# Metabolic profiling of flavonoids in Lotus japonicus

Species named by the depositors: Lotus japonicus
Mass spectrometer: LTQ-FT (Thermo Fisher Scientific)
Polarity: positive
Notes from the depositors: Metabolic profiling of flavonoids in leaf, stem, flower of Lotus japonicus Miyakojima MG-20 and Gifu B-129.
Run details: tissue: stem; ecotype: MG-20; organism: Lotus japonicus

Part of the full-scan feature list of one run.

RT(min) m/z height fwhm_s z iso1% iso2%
29.15 814.964 9.8e3 12 - - -
29.15 379.121 9.6e3 17 - - -
29.15 768.196 9.2e3 9 - - -
29.16 422.196 2.6e4 9 - - -
29.16 1189.522 9.4e3 10 - - -
29.18 1176.391 1.1e4 12 1 84 -
29.20 418.600 1.4e4 10 2 47 -
29.20 777.696 1.2e4 15 - - -
29.20 334.141 9.5e3 3 - - -
29.20 857.143 9.1e3 11 - - -
29.21 811.138 1.7e4 10 1 36 -
29.21 667.275 1.5e4 6 - - -
29.21 819.132 1.4e4 11 1 41 63
29.21 865.137 8.6e3 10 - - -
29.23 271.188 2.4e4 13 1 18 -
29.23 770.171 1.3e4 8 - - -
29.23 784.316 1.0e4 35 1 36 -
29.23 801.183 9.1e3 9 - - -
29.24 667.189 9.5e3 4 2 57 -
29.24 841.171 8.9e3 8 - - -
29.26 249.206 1.5e4 11 - - -
29.26 1317.405 9.2e3 6 1 75 -
29.28 815.223 9.1e3 7 - - -
29.30 309.998 2.0e4 19 - - -
29.31 308.000 1.8e4 9 - - -
29.31 540.612 1.2e4 19 3 64 -
29.33 839.322 1.3e4 7 1 35 -
29.33 614.117 9.7e3 9 - - -
29.35 570.218 9.6e3 8 - - -
29.36 443.131 1.7e4 8 2 41 -
29.36 903.286 9.0e3 5 1 53 -
29.38 765.184 2.3e4 9 1 35 -
29.38 454.155 2.0e4 8 1 20 -
29.38 454.122 1.8e4 8 2 42 -
29.38 773.213 1.3e4 10 1 35 -
29.39 366.158 1.6e4 6 - - -
29.39 371.604 1.0e4 9 2 46 -
29.41 271.188 1.7e4 4 - - -
29.41 411.162 1.6e4 10 1 21 -
29.41 371.602 1.5e4 8 2 31 -
29.41 611.161 1.5e4 7 1 22 -
29.41 761.249 1.4e4 8 1 33 -
29.41 449.108 1.1e4 10 - - -
29.41 636.168 8.5e3 7 2 57 -
29.43 406.207 1.8e4 10 - - -
29.43 451.069 1.3e4 21 - - -
29.43 758.284 1.3e4 8 1 32 -
29.43 1112.306 8.6e3 6 1 48 -
29.43 868.216 8.4e3 10 - - -
29.48 549.151 2.1e4 11 - - -
29.48 867.213 1.7e4 10 - - -
29.48 753.165 1.6e4 11 1 51 -
29.48 811.919 1.6e4 87 - - -
29.48 304.640 1.4e4 18 - - -
29.48 378.582 1.1e4 11 2 45 -
29.48 734.750 9.7e3 5 2 62 -
29.49 376.038 3.5e4 87 - - -
29.49 641.171 1.5e4 11 1 29 -
29.49 726.207 1.2e4 11 1 60 50
29.49 714.707 9.7e3 9 - - -
29.49 321.118 9.7e3 9 - - -
29.51 375.089 1.9e4 13 - - -
29.51 722.209 1.6e4 9 1 30 -
29.51 715.728 1.4e4 9 - - -
29.51 370.103 1.2e4 11 - - -
29.51 552.646 1.2e4 9 - - -
29.51 357.112 1.1e4 9 2 23 -
29.51 532.674 1.0e4 9 - - -
29.51 696.254 9.8e3 11 - - -
29.51 479.103 9.0e3 9 - - -
29.52 249.206 1.7e4 14 - - -
29.52 747.174 1.7e4 9 - - -
29.52 249.060 1.2e4 11 - - -
29.52 892.247 1.1e4 7 - - -
29.52 348.125 9.6e3 11 - - -
29.52 260.113 9.3e3 6 - - -
29.54 386.085 2.7e4 12 1 17 -
29.54 308.000 2.1e4 42 1 20 87
29.54 271.188 1.5e4 7 - - -
29.54 304.641 1.0e4 11 2 48 -
29.54 809.211 1.0e4 9 - - -
29.54 231.050 9.0e3 9 - - -
29.54 1119.725 8.9e3 11 - - -
29.56 695.250 3.6e4 9 - - -
29.56 770.170 3.4e4 9 1 34 -
29.56 367.102 2.9e4 16 2 30 -
29.56 1080.317 2.5e4 13 1 41 -
29.56 887.784 1.8e4 8 - - -
29.56 870.265 1.6e4 9 1 44 -
29.56 358.617 1.5e4 11 - - -
29.56 497.114 1.4e4 11 - - -
29.56 374.585 1.2e4 11 - - -
29.56 358.618 1.2e4 4 - - -
29.56 378.584 1.0e4 9 2 55 -
29.56 810.893 9.8e3 92 - - -
29.56 956.402 9.2e3 10 - - -
29.57 756.164 2.1e4 13 - - -
29.57 380.032 1.4e4 307 - - -
29.60 845.234 1.2e4 11 - - -
29.60 387.201 1.0e4 8 - - -
29.60 756.304 8.6e3 9 - - -
29.60 405.208 8.4e3 83 - - -
29.62 595.144 2.0e4 9 1 26 -
29.62 520.229 1.2e4 8 - - -
29.62 881.232 1.2e4 8 - - -
29.64 271.188 1.9e4 6 1 17 -
29.65 235.180 1.9e4 14 1 17 -
29.65 1271.327 8.6e3 6 1 63 -
29.68 454.122 3.4e4 9 2 39 -
29.68 636.168 2.3e4 8 2 61 -
29.68 443.126 2.0e4 8 2 40 -
29.68 454.116 1.5e4 9 2 90 -
29.68 924.216 1.2e4 7 1 40 -
29.68 295.424 1.0e4 8 3 42 -
29.68 295.421 9.2e3 8 3 46 -
29.70 903.287 3.0e4 8 1 56 -
29.72 462.607 1.4e4 7 2 43 -
29.72 940.179 9.7e3 9 1 44 -
29.73 309.998 1.7e4 9 1 20 -
29.75 271.188 2.8e4 20 - - -
29.75 249.206 1.7e4 18 - - -
29.80 377.145 1.2e4 10 - - -
29.82 931.271 1.1e4 8 1 39 -
29.82 753.165 8.6e3 8 - - -
29.84 433.113 1.8e4 9 1 21 -
29.84 700.281 1.6e4 9 - - -
29.84 414.620 1.5e4 7 2 38 -
29.84 460.209 8.3e3 4 - - -
29.87 1221.349 1.1e4 8 1 71 -
29.89 561.194 3.1e4 12 1 29 5
29.89 521.202 2.5e4 13 1 38 -
29.89 232.588 8.3e3 5 - - -
29.91 892.247 2.7e4 8 1 41 13
29.92 230.110 1.2e4 9 2 26 -
29.92 603.335 1.1e4 9 1 33 -
29.92 527.143 1.0e4 11 - - -
29.94 465.166 3.2e4 11 1 24 11
29.94 462.164 2.1e4 9 2 35 -
29.94 263.128 1.7e4 7 - - -
29.94 232.587 1.5e4 10 2 17 -
29.94 907.356 1.5e4 8 1 45 -
29.94 691.242 9.0e3 7 2 70 -
29.95 481.147 1.7e4 9 1 24 -
29.95 230.109 1.7e4 10 2 19 -
29.95 683.256 1.7e4 7 2 85 -
29.95 551.110 1.2e4 10 - - -
29.95 230.107 9.3e3 8 2 35 -
29.95 671.181 8.7e3 8 1 35 -
29.95 902.400 8.4e3 6 - - -
29.97 926.237 1.1e4 7 1 47 -
29.99 309.997 1.9e4 21 - - -
29.99 263.128 1.4e4 4 - - -
30.01 1123.632 1.6e4 95 - - -
30.01 232.588 1.1e4 7 2 25 -
30.01 1289.480 9.4e3 16 - - -
30.02 235.180 2.2e4 20 - - -
30.02 881.231 1.8e4 7 1 46 -
30.04 873.265 1.6e4 8 1 37 -
30.04 655.189 9.3e3 7 - - -
30.04 562.341 8.9e3 73 - - -
30.05 271.188 2.5e4 5 1 16 -
30.05 557.198 9.2e3 11 - - -
30.05 1289.624 8.6e3 7 - - -
30.07 433.113 3.8e4 9 1 24 -
30.07 414.615 2.2e4 8 2 81 -
30.07 425.611 1.5e4 9 2 41 -
30.07 276.416 1.1e4 7 3 35 -
30.07 276.415 9.0e3 9 3 42 -
30.09 940.271 1.1e4 8 1 44 -
30.12 408.223 1.4e4 8 - - -
30.14 365.155 3.5e4 11 1 16 -
30.14 413.178 1.0e4 9 - - -
30.15 370.111 2.8e4 10 1 12 -
30.17 1095.317 1.0e4 8 1 43 -
30.17 1128.297 8.4e3 16 - - -
30.20 765.220 2.5e4 8 1 32 -
30.20 758.158 1.1e4 6 1 39 -
30.20 409.110 9.8e3 10 - - -
30.20 435.152 8.8e3 8 2 42 -
30.20 304.640 8.5e3 10 2 35 -
30.22 857.233 1.8e4 12 1 44 -
30.22 249.206 1.7e4 22 - - -
30.22 374.144 1.5e4 11 - - -
30.22 879.216 8.6e3 13 - - -
30.27 926.237 1.8e4 8 1 61 -
30.29 235.180 2.1e4 16 1 18 -
30.32 271.188 2.3e4 19 1 18 -
30.32 308.000 1.8e4 17 - - -
30.33 309.997 1.8e4 16 - - -
30.37 548.197 1.5e4 9 - - -
30.37 557.197 1.4e4 11 1 28 -
30.37 561.839 1.2e4 69 1 26 -
30.38 773.213 1.4e4 9 1 36 -
30.38 335.133 1.2e4 9 - - -
30.40 815.223 2.4e4 9 1 44 13
30.40 743.227 1.3e4 10 1 35 -
30.42 550.254 1.5e4 8 - - -
30.42 727.263 1.4e4 6 1 29 -
30.45 308.000 1.6e4 6 - - -
30.48 862.239 2.8e4 8 1 46 15
